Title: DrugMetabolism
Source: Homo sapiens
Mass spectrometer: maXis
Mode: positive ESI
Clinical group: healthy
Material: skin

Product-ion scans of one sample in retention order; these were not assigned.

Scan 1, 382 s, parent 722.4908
117.0886 | 117 / 175.1319 | 103 / 233.1740 | 58 / 439.2052 | 126 / 495.2646 | 179 / 496.2733 | 78
551.3303 | 301 / 552.3345 | 154 / 607.3919 | 550 / 608.3946 | 220 / 663.4556 | 999 / 664.4580 | 542
665.4672 | 90 / 685.4352 | 216

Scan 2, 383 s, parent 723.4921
383.1407 | 34 / 439.2061 | 109 / 495.2664 | 194 / 496.2682 | 64 / 551.3270 | 283 / 552.3333 | 108
607.3911 | 411 / 608.3948 | 200 / 609.3971 | 40 / 663.4536 | 999 / 664.4587 | 379 / 665.4606 | 76
685.4354 | 269 / 686.4377 | 66

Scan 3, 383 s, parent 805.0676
99.0765 | 329 / 117.0861 | 347 / 157.1199 | 327 / 175.1287 | 345 / 186.1219 | 999 / 215.1435 | 486
233.1702 | 245 / 244.1644 | 625 / 505.3394 | 292 / 563.3770 | 284 / 621.4259 | 233 / 679.4510 | 313
795.5397 | 235 / 801.5347 | 325

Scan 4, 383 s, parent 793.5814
87.0387 | 240 / 99.0772 | 516 / 101.0922 | 266 / 108.0834 | 483 / 117.0880 | 900 / 137.1035 | 444
157.1224 | 368 / 166.1237 | 253 / 175.1316 | 999 / 204.1515 | 542 / 233.1703 | 723 / 291.2165 | 513
349.2535 | 312 / 663.4529 | 223

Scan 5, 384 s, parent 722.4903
117.0855 | 46 / 327.0758 | 43 / 383.1429 | 47 / 439.2022 | 113 / 495.2662 | 266 / 496.2719 | 101
551.3304 | 287 / 552.3291 | 122 / 607.3937 | 363 / 608.3937 | 179 / 663.4529 | 999 / 664.4589 | 539
665.4628 | 54 / 685.4369 | 164

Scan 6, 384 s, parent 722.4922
175.1309 | 36 / 383.1448 | 41 / 439.2015 | 51 / 495.2650 | 132 / 496.2690 | 39 / 551.3277 | 168
552.3344 | 36 / 607.3914 | 277 / 608.3956 | 104 / 663.4543 | 999 / 664.4583 | 504 / 665.4629 | 72
685.4343 | 120 / 686.4441 | 45

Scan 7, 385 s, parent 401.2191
115.9615 | 246 / 117.9531 | 141 / 163.0737 | 252 / 199.0638 | 165 / 293.1520 | 93 / 352.6787 | 999
353.1765 | 552 / 353.6733 | 639 / 354.1809 | 474 / 354.6655 | 99 / 373.1901 | 147 / 378.0128 | 132
378.2089 | 105 / 399.3086 | 519

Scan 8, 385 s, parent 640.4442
81.0260 | 33 / 108.0848 | 48 / 198.1003 | 34 / 219.1696 | 35 / 325.2088 | 51 / 391.1661 | 42
411.3574 | 57 / 423.3607 | 37 / 548.0418 | 41 / 637.5623 | 40 / 638.4686 | 46 / 638.5358 | 46
638.6204 | 67 / 640.4435 | 999

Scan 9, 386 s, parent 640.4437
117.0814 | 42 / 166.1224 | 41 / 215.0788 | 56 / 281.1314 | 56 / 325.2003 | 48 / 337.1045 | 117
533.3439 | 34 / 556.7765 | 38 / 569.0684 | 37 / 585.5865 | 36 / 637.5334 | 61 / 638.4706 | 71
638.5670 | 43 / 640.4452 | 999

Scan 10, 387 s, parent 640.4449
157.0139 | 35 / 174.1476 | 34 / 237.1177 | 43 / 243.1746 | 41 / 258.1788 | 36 / 325.1953 | 39
337.1098 | 70 / 345.0879 | 33 / 429.3220 | 45 / 469.3343 | 33 / 471.3239 | 115 / 637.5158 | 75
638.4804 | 57 / 640.4480 | 999

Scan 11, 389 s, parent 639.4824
133.0840 | 314 / 217.1078 | 523 / 283.2585 | 372 / 325.1996 | 790 / 326.1974 | 685 / 329.1664 | 337
337.1162 | 465 / 358.2584 | 314 / 366.1447 | 314 / 465.2522 | 349 / 471.3351 | 441 / 572.0372 | 360
637.4969 | 593 / 639.4754 | 999

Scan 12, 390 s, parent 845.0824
224.1662 | 69 / 244.1639 | 61 / 490.2420 | 58 / 499.3428 | 58 / 519.1773 | 59 / 621.4175 | 61
841.5758 | 114 / 841.6716 | 66 / 841.9254 | 121 / 841.9995 | 78 / 842.1128 | 68 / 842.5732 | 111
843.5808 | 310 / 845.0866 | 999

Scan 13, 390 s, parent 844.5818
149.1286 | 39 / 331.2194 | 48 / 355.2579 | 40 / 418.2864 | 50 / 622.4159 | 40 / 795.5505 | 45
841.5894 | 57 / 841.6745 | 50 / 841.9257 | 68 / 842.1196 | 73 / 842.1964 | 40 / 842.4333 | 55
842.6326 | 59 / 844.5783 | 999

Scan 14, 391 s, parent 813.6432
117.0925 | 59 / 157.1952 | 64 / 235.1577 | 65 / 244.1686 | 81 / 271.2630 | 58 / 285.0079 | 58
309.2765 | 75 / 406.7870 | 56 / 409.2642 | 103 / 447.3022 | 82 / 554.3617 | 75 / 809.6914 | 64
811.6418 | 195 / 813.6362 | 999

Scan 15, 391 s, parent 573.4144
174.0977 | 19 / 237.1094 | 16 / 295.2232 | 16 / 337.1036 | 55 / 345.1996 | 35 / 399.3350 | 18
421.2363 | 17 / 505.3248 | 15 / 548.7889 | 25 / 570.7126 | 41 / 571.0526 | 57 / 571.4210 | 16
571.4756 | 17 / 573.4134 | 999

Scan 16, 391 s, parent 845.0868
99.0769 | 46 / 233.1776 | 39 / 251.0819 | 37 / 389.2581 | 57 / 505.3419 | 37 / 621.4040 | 39
621.4451 | 49 / 841.5821 | 77 / 841.9044 | 49 / 842.1066 | 82 / 842.2856 | 70 / 842.5944 | 146
843.5681 | 205 / 845.0837 | 999

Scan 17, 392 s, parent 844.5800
117.0854 | 40 / 145.0901 | 35 / 243.1617 | 28 / 273.2016 | 67 / 505.3387 | 37 / 563.3842 | 29
679.4492 | 30 / 840.6405 | 66 / 841.5859 | 49 / 841.6662 | 36 / 841.9171 | 38 / 842.2675 | 38
842.6088 | 81 / 844.5815 | 999

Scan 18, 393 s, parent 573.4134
110.1009 | 8 / 173.0783 | 11 / 261.1152 | 11 / 309.1129 | 10 / 337.1079 | 37 / 345.2035 | 19
346.2192 | 14 / 443.2437 | 14 / 567.7910 | 10 / 570.7222 | 36 / 571.0467 | 14 / 571.3920 | 21
571.7196 | 13 / 573.4124 | 999

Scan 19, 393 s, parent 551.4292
91.0495 | 535 / 108.0787 | 178 / 117.0848 | 216 / 157.1216 | 225 / 175.1409 | 150 / 208.0410 | 159
262.2581 | 281 / 269.2470 | 999 / 338.1231 | 150 / 341.2714 | 281 / 381.8012 | 183 / 383.2788 | 286
452.8013 | 183 / 549.4644 | 197

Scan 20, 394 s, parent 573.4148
113.0776 | 23 / 193.7699 | 27 / 225.2035 | 29 / 319.2015 | 22 / 337.1075 | 75 / 345.2079 | 32
425.3539 | 22 / 436.2302 | 22 / 467.2235 | 22 / 570.4895 | 28 / 570.7037 | 62 / 571.0485 | 80
571.3810 | 71 / 573.4142 | 999

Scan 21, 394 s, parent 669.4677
108.0815 | 235 / 117.0878 | 363 / 157.1151 | 251 / 186.1243 | 274 / 195.1464 | 204 / 195.8071 | 170
233.1758 | 424 / 273.1891 | 220 / 331.2112 | 170 / 365.1328 | 343 / 447.2959 | 197 / 665.4261 | 177
667.5500 | 694 / 669.4622 | 999

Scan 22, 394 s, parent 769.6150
175.1343 | 133 / 177.1350 | 126 / 196.0018 | 95 / 243.2132 | 112 / 279.0917 | 102 / 303.8533 | 112
415.3632 | 105 / 435.2841 | 153 / 473.1605 | 112 / 504.2266 | 102 / 590.6066 | 112 / 766.5069 | 238
767.5987 | 482 / 769.6217 | 999

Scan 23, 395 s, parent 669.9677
99.0761 | 168 / 108.0820 | 151 / 117.0858 | 319 / 137.1032 | 294 / 157.1282 | 185 / 221.1418 | 139
233.1753 | 172 / 301.7132 | 143 / 353.1349 | 185 / 563.3700 | 180 / 667.5151 | 428 / 667.5494 | 814
667.8120 | 164 / 669.9716 | 999

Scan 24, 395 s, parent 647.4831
115.0681 | 23 / 115.1077 | 69 / 117.0861 | 53 / 173.1527 | 84 / 175.1292 | 124 / 337.1029 | 999
338.1083 | 159 / 627.4917 | 23 / 645.4789 | 23

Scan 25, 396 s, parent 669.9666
81.0271 | 69 / 87.0397 | 80 / 115.0728 | 75 / 117.0918 | 104 / 134.9634 | 67 / 157.1013 | 132
166.1263 | 122 / 175.1304 | 95 / 195.1487 | 87 / 365.1283 | 129 / 499.3629 | 67 / 667.4886 | 99
667.5508 | 370 / 669.9680 | 999

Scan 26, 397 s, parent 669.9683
108.0792 | 115 / 117.0879 | 186 / 137.1062 | 227 / 175.1335 | 190 / 195.1481 | 119 / 239.1035 | 162
273.7118 | 173 / 309.2866 | 129 / 365.1373 | 203 / 666.6438 | 115 / 666.7019 | 139 / 666.9846 | 132
667.5582 | 383 / 669.9746 | 999

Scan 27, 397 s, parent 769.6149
194.9937 | 57 / 211.1207 | 57 / 213.0086 | 54 / 215.1446 | 55 / 265.8442 | 58 / 271.8322 | 55
279.1945 | 76 / 283.2631 | 114 / 291.2191 | 66 / 349.2695 | 54 / 469.3178 | 50 / 587.4190 | 62
767.5918 | 530 / 769.6158 | 999

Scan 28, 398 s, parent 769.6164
117.0891 | 108 / 161.1066 | 47 / 194.9962 | 60 / 229.0051 | 46 / 231.1500 | 57 / 266.9761 | 72
272.1815 | 60 / 414.3292 | 44 / 444.2780 | 58 / 453.2474 | 52 / 748.6177 | 57 / 767.5923 | 426
767.7886 | 61 / 769.6121 | 999

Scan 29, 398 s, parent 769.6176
117.0882 | 37 / 194.9901 | 54 / 211.0819 | 35 / 215.1847 | 52 / 228.9969 | 85 / 233.1728 | 57
337.1068 | 57 / 537.3259 | 40 / 563.3561 | 49 / 705.8132 | 40 / 765.6726 | 81 / 766.5884 | 69
767.5975 | 358 / 769.6157 | 999

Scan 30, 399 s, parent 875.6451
117.0862 | 150 / 137.1081 | 97 / 215.1525 | 125 / 228.2090 | 87 / 410.3550 | 84 / 437.2723 | 84
531.0623 | 84 / 871.6916 | 166 / 872.5906 | 194 / 873.0794 | 184 / 873.1154 | 265 / 873.5992 | 846
874.0955 | 510 / 875.6419 | 999

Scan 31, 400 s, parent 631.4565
133.9722 | 52 / 137.1015 | 45 / 243.0679 | 49 / 246.1484 | 42 / 274.1898 | 47 / 291.1920 | 69
337.0851 | 47 / 351.1586 | 47 / 383.0293 | 47 / 429.3984 | 44 / 571.7323 | 47 / 628.4809 | 42
629.3863 | 60 / 631.4520 | 999

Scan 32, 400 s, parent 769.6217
194.9885 | 43 / 198.9995 | 53 / 217.1425 | 46 / 229.0027 | 92 / 283.2609 | 49 / 299.7916 | 45
358.2712 | 45 / 387.2851 | 43 / 489.8174 | 47 / 747.6449 | 49 / 765.5978 | 109 / 766.5997 | 71
767.6008 | 221 / 769.6177 | 999

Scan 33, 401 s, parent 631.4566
166.0552 | 19 / 166.1227 | 18 / 204.9998 | 16 / 209.1194 | 18 / 217.1034 | 22 / 233.8787 | 19
337.1010 | 23 / 415.2668 | 16 / 529.8506 | 19 / 550.5395 | 16 / 628.5178 | 18 / 629.3302 | 36
629.4934 | 24 / 631.4539 | 999

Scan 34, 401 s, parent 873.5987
117.0872 | 112 / 157.1217 | 57 / 165.0993 | 49 / 185.1448 | 48 / 186.1233 | 81 / 203.0890 | 46
214.1420 | 48 / 233.1667 | 66 / 272.1746 | 51 / 286.8533 | 54 / 389.2570 | 63 / 870.6174 | 48
871.6295 | 67 / 873.5961 | 999

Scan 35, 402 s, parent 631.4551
118.0901 | 13 / 121.0905 | 12 / 169.0951 | 13 / 227.1159 | 14 / 244.1648 | 14 / 309.9027 | 15
337.1068 | 18 / 367.2586 | 13 / 403.2466 | 21 / 404.2420 | 25 / 534.3671 | 14 / 629.3612 | 19
629.5623 | 18 / 631.4548 | 999

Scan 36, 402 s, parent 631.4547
99.0412 | 22 / 108.0817 | 20 / 115.0697 | 28 / 131.0418 | 28 / 146.9762 | 20 / 233.1740 | 32
238.1394 | 23 / 257.2296 | 20 / 404.2478 | 25 / 424.3886 | 20 / 483.0356 | 20 / 609.0281 | 22
629.4984 | 20 / 631.4554 | 999

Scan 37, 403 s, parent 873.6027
87.0405 | 34 / 118.0865 | 33 / 175.1378 | 37 / 217.1037 | 35 / 244.0539 | 32 / 402.9526 | 34
505.8495 | 33 / 621.4195 | 42 / 631.5878 | 32 / 862.1403 | 33 / 865.0444 | 33 / 871.1254 | 50
871.6253 | 67 / 873.6004 | 999

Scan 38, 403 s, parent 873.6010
171.0922 | 27 / 186.1237 | 54 / 204.1495 | 28 / 217.1025 | 31 / 309.2818 | 36 / 349.1433 | 26
389.2680 | 29 / 447.2910 | 59 / 496.3340 | 26 / 523.3871 | 30 / 681.3695 | 26 / 871.1238 | 56
871.6339 | 92 / 873.6014 | 999

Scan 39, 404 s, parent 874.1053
99.0776 | 34 / 117.0857 | 71 / 175.1362 | 38 / 217.1081 | 59 / 360.2513 | 26 / 434.7462 | 26
449.7850 | 26 / 863.1103 | 26 / 871.1404 | 78 / 871.6276 | 176 / 871.7021 | 28 / 872.1123 | 39
872.5878 | 144 / 874.1035 | 999

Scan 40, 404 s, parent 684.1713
99.0749 | 168 / 108.0811 | 571 / 115.0716 | 349 / 117.0879 | 688 / 137.1065 | 262 / 157.1210 | 153
175.1317 | 999 / 233.1733 | 290 / 337.1046 | 347 / 365.1409 | 288 / 366.1429 | 255 / 367.1307 | 290
681.5704 | 155 / 682.5586 | 153

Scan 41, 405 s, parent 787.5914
175.1356 | 148 / 185.1224 | 60 / 193.0888 | 69 / 253.8461 | 59 / 279.1921 | 59 / 309.2766 | 71
453.8475 | 64 / 513.7910 | 60 / 783.6434 | 98 / 783.8643 | 110 / 784.5971 | 64 / 785.3940 | 69
785.6577 | 110 / 787.5925 | 999

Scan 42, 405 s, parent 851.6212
87.0377 | 252 / 99.0770 | 374 / 101.0921 | 265 / 108.0812 | 449 / 117.0864 | 781 / 137.1040 | 280
175.1298 | 999 / 195.1484 | 449 / 204.1503 | 490 / 233.1720 | 976 / 262.1952 | 599 / 291.2144 | 485
320.2365 | 249 / 367.2697 | 236

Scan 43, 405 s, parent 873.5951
117.0856 | 70 / 186.1302 | 39 / 215.1611 | 32 / 217.1097 | 44 / 233.1707 | 53 / 363.2255 | 39
415.2476 | 33 / 447.2960 | 46 / 644.6967 | 32 / 856.7060 | 35 / 871.1513 | 61 / 871.6397 | 79
872.0935 | 88 / 873.5991 | 999

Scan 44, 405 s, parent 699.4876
117.0818 | 564 / 244.1628 | 999 / 247.8300 | 787 / 283.2605 | 796 / 337.1064 | 537 / 380.7483 | 814
438.2903 | 925 / 438.7866 | 564 / 439.2911 | 583 / 466.3056 | 574 / 497.3420 | 490 / 525.3587 | 500
696.5673 | 546 / 699.4915 | 999

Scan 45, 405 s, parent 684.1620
87.0398 | 274 / 99.0734 | 237 / 108.0816 | 320 / 115.0711 | 293 / 117.0887 | 999 / 137.1048 | 215
157.1191 | 239 / 166.1274 | 369 / 175.1314 | 503 / 233.1770 | 352 / 338.1075 | 203 / 365.1394 | 332
366.1381 | 374 / 367.1410 | 310

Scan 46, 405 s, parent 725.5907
204.1504 | 50 / 283.2654 | 58 / 551.3287 | 128 / 552.3329 | 88 / 607.3584 | 50 / 607.3911 | 98
608.3945 | 81 / 663.4619 | 280 / 664.4593 | 77 / 664.5020 | 93 / 686.4273 | 71 / 722.5690 | 54
723.5739 | 144 / 725.5909 | 999

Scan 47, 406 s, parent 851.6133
87.0400 | 216 / 108.0819 | 556 / 117.0871 | 923 / 137.1039 | 258 / 157.1205 | 343 / 159.1381 | 237
175.1300 | 961 / 176.1321 | 326 / 195.1511 | 498 / 204.1532 | 556 / 233.1741 | 999 / 262.1950 | 312
291.2141 | 381 / 349.2623 | 244

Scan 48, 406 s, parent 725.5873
337.1061 | 66 / 365.1385 | 77 / 439.2082 | 47 / 495.2499 | 49 / 551.3395 | 77 / 607.3940 | 199
663.4548 | 219 / 664.4579 | 216 / 665.4553 | 70 / 685.4346 | 56 / 686.4246 | 56 / 723.5144 | 49
723.5724 | 103 / 725.5905 | 999

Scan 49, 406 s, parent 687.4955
81.0261 | 268 / 87.0391 | 316 / 99.0749 | 310 / 108.0813 | 481 / 115.0717 | 512 / 117.0876 | 999
137.1056 | 457 / 166.1287 | 427 / 173.1516 | 280 / 175.1314 | 834 / 233.1726 | 707 / 291.2209 | 271
563.3734 | 241 / 685.4417 | 563

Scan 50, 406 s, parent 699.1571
117.0858 | 681 / 157.1203 | 590 / 166.1258 | 689 / 244.1659 | 999 / 248.1593 | 878 / 283.2572 | 530
303.2136 | 500 / 306.1993 | 568 / 409.2726 | 575 / 467.8103 | 545 / 496.3253 | 939 / 553.3621 | 545
621.4092 | 515 / 697.5632 | 583

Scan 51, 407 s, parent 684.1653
101.0915 | 240 / 108.0817 | 516 / 115.0714 | 316 / 117.0865 | 999 / 137.1026 | 308 / 166.1277 | 273
173.1502 | 253 / 175.1328 | 807 / 195.1469 | 240 / 233.1729 | 500 / 291.2133 | 191 / 338.1089 | 211
365.1414 | 253 / 366.1354 | 230

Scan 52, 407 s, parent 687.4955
81.0271 | 175 / 87.0394 | 170 / 99.0759 | 200 / 108.0832 | 302 / 115.0741 | 235 / 117.0884 | 999
137.1034 | 314 / 157.1186 | 224 / 166.1266 | 431 / 173.1528 | 189 / 175.1310 | 949 / 231.1912 | 149
233.1742 | 530 / 685.4324 | 321

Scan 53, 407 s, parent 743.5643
87.0365 | 116 / 108.0829 | 122 / 117.0891 | 129 / 157.1177 | 77 / 166.1229 | 151 / 175.1313 | 169
233.1740 | 171 / 283.2647 | 71 / 291.2185 | 67 / 365.1456 | 60 / 584.3867 | 75 / 739.5967 | 160
740.6152 | 86 / 743.5645 | 999

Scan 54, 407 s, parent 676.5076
115.1097 | 23 / 117.0876 | 45 / 173.1601 | 26 / 175.1301 | 45 / 233.1891 | 27 / 337.1039 | 441
338.1091 | 21 / 365.1378 | 999 / 366.1390 | 169 / 367.1386 | 22 / 661.6793 | 22

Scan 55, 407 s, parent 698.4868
215.1584 | 155 / 247.8264 | 100 / 273.1820 | 98 / 351.2256 | 94 / 389.2615 | 107 / 409.2640 | 139
438.2884 | 172 / 438.7888 | 112 / 496.3401 | 172 / 516.3347 | 89 / 554.3774 | 140 / 679.4607 | 124
696.0193 | 101 / 698.4847 | 999

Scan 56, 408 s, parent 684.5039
99.0744 | 387 / 108.0821 | 809 / 115.1111 | 294 / 117.0872 | 876 / 137.1048 | 244 / 166.1279 | 380
175.1304 | 999 / 195.1480 | 249 / 204.1510 | 465 / 233.1723 | 593 / 291.2200 | 246 / 366.1450 | 277
367.1467 | 264 / 681.5651 | 279

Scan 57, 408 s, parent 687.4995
87.0388 | 339 / 108.0821 | 895 / 115.0721 | 627 / 115.1085 | 275 / 117.0873 | 999 / 137.1030 | 460
157.1192 | 410 / 166.1252 | 462 / 173.1539 | 223 / 175.1320 | 952 / 195.1480 | 248 / 214.1537 | 396
233.1713 | 696 / 685.4326 | 391

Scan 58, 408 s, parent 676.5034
115.1112 | 22 / 117.0890 | 39 / 175.1348 | 30 / 231.1969 | 23 / 233.1814 | 27 / 307.2517 | 27
337.1032 | 449 / 338.1040 | 101 / 349.7672 | 24 / 365.0882 | 28 / 365.1355 | 999 / 366.1385 | 154

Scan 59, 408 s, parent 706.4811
117.0871 | 76 / 133.0856 | 54 / 175.1340 | 107 / 227.1941 | 38 / 233.1785 | 49 / 234.1776 | 47
283.2642 | 257 / 337.0998 | 57 / 365.1344 | 999 / 366.1407 | 296 / 465.3438 | 49 / 467.8076 | 38
554.3765 | 52 / 706.4827 | 558

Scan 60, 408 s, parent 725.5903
101.0960 | 42 / 365.1417 | 57 / 496.2756 | 42 / 551.3171 | 66 / 552.3397 | 45 / 607.3879 | 94
608.3915 | 66 / 663.4564 | 269 / 664.4595 | 153 / 685.4369 | 101 / 686.4458 | 51 / 722.4634 | 52
722.5754 | 45 / 725.5907 | 999

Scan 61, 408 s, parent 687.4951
87.0387 | 195 / 99.0752 | 223 / 108.0822 | 650 / 115.0715 | 246 / 117.0876 | 999 / 137.1040 | 176
157.1198 | 141 / 166.1264 | 237 / 175.1305 | 835 / 185.1329 | 238 / 224.1703 | 143 / 233.1736 | 487
291.2121 | 153 / 685.4310 | 286

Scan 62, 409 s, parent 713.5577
81.1035 | 62 / 101.0903 | 78 / 117.0852 | 67 / 137.1062 | 80 / 157.1234 | 75 / 195.8042 | 69
233.1763 | 77 / 710.1304 | 113 / 710.8030 | 96 / 711.1299 | 67 / 711.4724 | 73 / 711.5713 | 322
711.8039 | 75 / 713.5532 | 999

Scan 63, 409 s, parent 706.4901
175.1351 | 77 / 227.2056 | 84 / 233.1694 | 44 / 244.1649 | 37 / 273.1857 | 58 / 283.2656 | 130
284.2700 | 44 / 306.2056 | 38 / 365.1366 | 999 / 366.1420 | 280 / 389.2704 | 35 / 703.5409 | 31
704.5028 | 34 / 706.4836 | 727

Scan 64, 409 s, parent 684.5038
99.0763 | 277 / 108.0826 | 500 / 115.0718 | 191 / 117.0870 | 999 / 137.1037 | 352 / 157.1151 | 191
166.1256 | 199 / 175.1302 | 533 / 204.1547 | 162 / 233.1725 | 507 / 291.2187 | 284 / 349.2576 | 187
366.1405 | 206 / 681.5576 | 296

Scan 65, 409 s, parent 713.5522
117.0859 | 196 / 137.1049 | 85 / 151.1479 | 81 / 155.1008 | 94 / 215.1450 | 109 / 367.1440 | 87
563.3779 | 181 / 679.4658 | 109 / 710.7971 | 248 / 711.1383 | 113 / 711.4609 | 157 / 711.5156 | 81
711.5699 | 557 / 713.5560 | 999

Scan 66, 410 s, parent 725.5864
117.0866 | 64 / 177.0872 | 52 / 320.1925 | 56 / 338.0991 | 59 / 495.2750 | 83 / 551.3275 | 97
552.3340 | 71 / 607.3959 | 82 / 663.4517 | 230 / 664.4576 | 174 / 685.4286 | 95 / 718.1132 | 67
723.5585 | 54 / 725.5920 | 999

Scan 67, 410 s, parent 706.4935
87.0400 | 60 / 175.1302 | 71 / 215.1166 | 43 / 227.2009 | 118 / 283.2629 | 194 / 292.2188 | 42
357.7212 | 44 / 365.1373 | 999 / 366.1384 | 250 / 367.1288 | 44 / 483.3556 | 43 / 679.4711 | 87
704.5046 | 43 / 706.4843 | 619

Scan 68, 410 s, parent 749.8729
108.0817 | 999 / 137.1043 | 720 / 157.1151 | 319 / 166.1225 | 385 / 175.1333 | 663 / 215.1419 | 352
215.1670 | 410 / 224.1690 | 500 / 227.1998 | 328 / 273.1764 | 311 / 309.2764 | 360 / 483.3624 | 377
606.5251 | 303 / 721.4930 | 491

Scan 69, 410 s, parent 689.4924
99.0753 | 194 / 108.0815 | 222 / 117.0869 | 336 / 137.1024 | 186 / 166.1243 | 244 / 175.1322 | 131
186.1265 | 153 / 195.1458 | 193 / 195.8025 | 266 / 233.1740 | 326 / 273.1885 | 171 / 505.3342 | 147
686.4377 | 251 / 689.5002 | 999

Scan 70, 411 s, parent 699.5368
81.0257 | 287 / 175.1312 | 300 / 248.1657 | 264 / 271.1687 | 327 / 351.2245 | 336 / 380.2476 | 390
438.2805 | 425 / 467.3131 | 381 / 487.3214 | 345 / 496.3336 | 269 / 496.8241 | 273 / 612.4109 | 475
621.4083 | 282 / 699.5311 | 999

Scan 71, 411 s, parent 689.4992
81.0256 | 146 / 108.0803 | 474 / 117.0879 | 535 / 137.1035 | 319 / 166.1254 | 230 / 175.1312 | 367
186.1237 | 145 / 195.1446 | 204 / 233.1712 | 212 / 244.1648 | 128 / 273.1873 | 168 / 389.2558 | 124
447.2969 | 150 / 689.4987 | 999

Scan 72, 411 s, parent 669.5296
91.0487 | 74 / 115.0711 | 140 / 117.0853 | 114 / 207.1383 | 98 / 274.6932 | 44 / 285.0187 | 46
325.1961 | 56 / 363.8799 | 53 / 365.1362 | 188 / 411.2292 | 46 / 453.3033 | 47 / 652.6078 | 51
667.5486 | 47 / 669.5308 | 999

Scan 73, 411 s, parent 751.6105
81.0261 | 158 / 99.0729 | 129 / 108.0807 | 120 / 117.0876 | 170 / 137.1050 | 222 / 166.1234 | 183
175.1306 | 179 / 195.1456 | 150 / 227.2005 | 110 / 233.1725 | 108 / 291.2172 | 203 / 505.3375 | 125
564.3793 | 106 / 751.6016 | 999

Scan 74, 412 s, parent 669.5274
91.0487 | 46 / 115.0732 | 69 / 233.1555 | 52 / 234.1541 | 69 / 255.0981 | 43 / 269.2485 | 119
310.0843 | 35 / 325.1976 | 67 / 353.1238 | 54 / 365.1368 | 33 / 447.3130 | 45 / 547.4567 | 35
667.5400 | 93 / 669.5287 | 999

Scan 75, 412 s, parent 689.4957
99.0771 | 196 / 108.0816 | 370 / 115.0718 | 263 / 117.0874 | 822 / 157.1194 | 188 / 166.1253 | 274
175.1325 | 169 / 177.1150 | 244 / 215.1379 | 244 / 233.1720 | 266 / 447.2946 | 220 / 505.3358 | 183
679.4410 | 169 / 689.4957 | 999

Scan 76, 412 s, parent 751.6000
137.1056 | 235 / 157.1202 | 135 / 175.1320 | 174 / 186.1257 | 125 / 195.1514 | 125 / 215.1441 | 159
233.1762 | 166 / 273.1945 | 176 / 291.2160 | 128 / 389.2604 | 133 / 563.3705 | 100 / 621.4216 | 105
679.4614 | 100 / 751.6060 | 999

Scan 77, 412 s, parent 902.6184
157.1198 | 115 / 205.0791 | 93 / 222.0717 | 80 / 349.1780 | 115 / 389.2617 | 134 / 476.3339 | 110
635.4113 | 93 / 737.5051 | 93 / 795.5252 | 83 / 899.6251 | 158 / 899.9692 | 107 / 900.3049 | 128
900.6379 | 142 / 902.6253 | 999

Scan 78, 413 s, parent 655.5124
267.0545 | 41 / 283.2666 | 90 / 337.1053 | 999 / 337.1514 | 73 / 338.1075 | 831 / 339.1103 | 155
340.1190 | 41 / 393.2845 | 37 / 611.4045 | 37 / 633.0113 | 52 / 652.5804 | 41 / 653.5804 | 102
653.9621 | 135 / 655.5134 | 965

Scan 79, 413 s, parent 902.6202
166.1277 | 52 / 176.1333 | 59 / 235.1571 | 75 / 303.2391 | 59 / 309.1728 | 69 / 331.2257 | 54
369.9821 | 47 / 446.3351 | 59 / 737.5007 | 57 / 899.6405 | 57 / 900.2651 | 51 / 900.6086 | 57
900.6545 | 67 / 902.6191 | 999

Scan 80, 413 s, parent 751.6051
115.0706 | 129 / 117.0886 | 81 / 157.1191 | 66 / 166.1248 | 90 / 175.1304 | 167 / 195.1503 | 128
195.8073 | 150 / 233.1740 | 164 / 251.1740 | 68 / 298.8746 | 66 / 505.3325 | 141 / 525.3599 | 66
749.5242 | 74 / 751.6070 | 999

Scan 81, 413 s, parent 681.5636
87.0403 | 39 / 108.0821 | 44 / 117.0866 | 117 / 175.1303 | 67 / 195.1511 | 30 / 233.1789 | 45
337.1050 | 569 / 338.1096 | 129 / 349.2616 | 31 / 365.1363 | 999 / 366.1396 | 219 / 366.1793 | 27
367.1391 | 30 / 681.5685 | 189

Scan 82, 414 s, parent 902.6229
175.1347 | 72 / 186.1185 | 61 / 244.1669 | 51 / 437.2119 | 55 / 505.3280 | 48 / 563.3753 | 58
580.9332 | 47 / 621.4229 | 50 / 737.5009 | 51 / 899.6238 | 77 / 900.1550 | 106 / 900.6536 | 194
901.1207 | 95 / 902.6151 | 999

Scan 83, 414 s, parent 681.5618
87.0397 | 47 / 117.0864 | 80 / 118.0885 | 23 / 166.1245 | 54 / 175.1311 | 56 / 224.1706 | 31
233.1731 | 66 / 337.1032 | 469 / 338.1090 | 135 / 339.1070 | 27 / 365.1370 | 999 / 366.1372 | 217
367.1400 | 40 / 681.5658 | 212

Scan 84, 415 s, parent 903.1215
302.2018 | 44 / 431.0670 | 40 / 580.5404 | 40 / 621.4227 | 62 / 679.4503 | 58 / 795.5308 | 39
899.6009 | 44 / 899.6928 | 88 / 899.9481 | 48 / 900.1476 | 154 / 900.6384 | 176 / 901.1415 | 57
901.5978 | 126 / 903.1291 | 999

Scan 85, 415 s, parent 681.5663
79.0594 | 22 / 108.0816 | 23 / 115.0700 | 27 / 117.0868 | 42 / 137.1043 | 32 / 175.1318 | 82
233.1737 | 38 / 337.1050 | 524 / 338.1111 | 70 / 365.1354 | 999 / 366.1408 | 154 / 367.1417 | 22
679.5560 | 24 / 681.5596 | 186

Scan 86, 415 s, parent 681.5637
87.0364 | 33 / 108.0825 | 27 / 117.0852 | 71 / 137.1039 | 41 / 159.1338 | 23 / 175.1310 | 80
233.1743 | 24 / 337.1053 | 599 / 338.1077 | 55 / 365.1368 | 999 / 366.1388 | 237 / 367.1467 | 76
681.5670 | 392

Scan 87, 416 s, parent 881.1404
101.0918 | 346 / 108.0821 | 309 / 115.0691 | 223 / 117.0866 | 742 / 137.1036 | 541 / 157.1208 | 322
166.1306 | 461 / 175.1306 | 894 / 195.1437 | 356 / 217.1014 | 436 / 233.1729 | 999 / 262.1938 | 544
291.2184 | 560 / 349.2591 | 300

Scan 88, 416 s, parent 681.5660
99.0764 | 20 / 108.0847 | 29 / 115.0706 | 23 / 117.0871 | 72 / 175.1323 | 55 / 337.1041 | 364
338.1080 | 76 / 339.1150 | 41 / 365.1357 | 999 / 366.1393 | 161 / 367.1414 | 31 / 681.5624 | 294

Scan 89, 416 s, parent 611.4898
99.0823 | 83 / 117.0928 | 99 / 167.1052 | 94 / 290.9969 | 99 / 295.0660 | 83 / 311.3037 | 123
328.9126 | 112 / 337.1083 | 88 / 353.0277 | 83 / 564.3192 | 83 / 608.4640 | 88 / 609.4097 | 463
609.7451 | 348 / 611.4896 | 999

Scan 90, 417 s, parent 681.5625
99.0757 | 37 / 108.0818 | 48 / 115.0716 | 92 / 117.0872 | 83 / 159.1338 | 33 / 175.1315 | 78
233.1769 | 45 / 291.2191 | 49 / 337.1052 | 516 / 338.1119 | 151 / 365.1370 | 999 / 366.1401 | 284
625.3918 | 81 / 681.5610 | 460

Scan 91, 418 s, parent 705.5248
99.0765 | 82 / 115.1052 | 191 / 117.0860 | 223 / 175.1299 | 242 / 193.7701 | 107 / 233.1161 | 114
251.8122 | 64 / 283.2603 | 162 / 292.2511 | 72 / 309.2148 | 115 / 309.2757 | 72 / 365.1350 | 999
366.1424 | 207 / 543.0822 | 67
